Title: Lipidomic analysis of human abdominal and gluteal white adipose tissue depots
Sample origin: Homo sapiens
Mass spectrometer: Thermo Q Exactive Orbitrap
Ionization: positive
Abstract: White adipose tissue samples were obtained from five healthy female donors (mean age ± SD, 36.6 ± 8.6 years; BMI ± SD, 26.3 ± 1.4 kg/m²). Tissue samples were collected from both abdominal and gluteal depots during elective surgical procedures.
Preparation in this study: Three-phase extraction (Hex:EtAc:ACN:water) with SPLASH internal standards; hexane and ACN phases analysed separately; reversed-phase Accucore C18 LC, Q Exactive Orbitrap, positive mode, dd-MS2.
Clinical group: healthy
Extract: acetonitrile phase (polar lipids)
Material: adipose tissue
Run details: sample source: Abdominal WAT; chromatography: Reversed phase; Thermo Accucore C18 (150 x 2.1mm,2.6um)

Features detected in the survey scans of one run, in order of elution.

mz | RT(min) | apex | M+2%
486.8087 | 33.71 | 3.1e4 | -
678.7984 | 33.71 | 2.6e4 | -
645.2438 | 33.71 | 2.4e4 | -
637.4052 | 33.76 | 3.4e4 | -
360.2754 | 33.76 | 1.7e4 | -
684.7544 | 33.81 | 2.4e4 | -
496.8236 | 33.81 | 2.4e4 | -
445.9610 | 33.81 | 2.3e4 | -
337.2365 | 33.81 | 1.9e4 | -
329.2330 | 33.81 | 1.9e4 | -
642.5323 | 33.81 | 1.9e4 | -
318.2283 | 33.81 | 1.8e4 | -
542.8235 | 33.85 | 2.8e4 | -
298.2022 | 33.85 | 2.0e4 | -
504.8192 | 33.85 | 1.9e4 | -
416.3023 | 33.85 | 1.8e4 | -
460.3285 | 33.90 | 2.0e4 | -
571.7872 | 33.90 | 1.8e4 | -
372.3113 | 33.90 | 1.6e4 | -
288.1814 | 33.99 | 2.0e4 | -
360.2389 | 33.99 | 1.8e4 | -
272.2309 | 34.03 | 2.0e4 | -
342.8607 | 34.08 | 1.8e4 | -
651.3367 | 34.08 | 1.7e4 | -
448.3651 | 34.12 | 2.2e4 | -
674.7898 | 34.12 | 2.0e4 | -
252.2044 | 34.12 | 2.0e4 | -
314.2334 | 34.12 | 1.9e4 | -
514.4113 | 34.12 | 1.9e4 | -
283.1551 | 34.12 | 1.6e4 | -
287.2226 | 34.17 | 1.7e4 | -
532.3862 | 34.21 | 2.2e4 | -
419.8834 | 34.21 | 2.1e4 | -
391.9202 | 34.21 | 1.9e4 | -
618.7712 | 34.21 | 1.9e4 | -
540.9097 | 34.26 | 2.2e4 | -
440.3183 | 34.26 | 2.1e4 | -
359.9533 | 34.26 | 2.0e4 | -
344.2806 | 34.26 | 2.0e4 | -
332.2073 | 34.26 | 1.9e4 | -
752.8023 | 34.26 | 1.9e4 | -
760.5861 | 34.26 | 1.7e4 | -
329.2806 | 34.31 | 2.1e4 | -
262.1657 | 34.31 | 1.7e4 | -
433.8982 | 34.35 | 2.4e4 | -
328.0822 | 34.35 | 2.0e4 | -
758.7581 | 34.35 | 1.9e4 | -
290.1968 | 34.35 | 1.7e4 | -
818.5756 | 34.35 | 1.6e4 | -
300.1814 | 34.44 | 1.9e4 | -
308.2074 | 34.48 | 2.2e4 | -
598.5061 | 34.48 | 1.9e4 | -
298.2021 | 34.62 | 2.3e4 | -
593.7129 | 34.62 | 2.0e4 | -
285.1335 | 34.62 | 1.9e4 | -
637.4044 | 34.66 | 2.4e4 | -
402.2345 | 34.66 | 1.6e4 | -
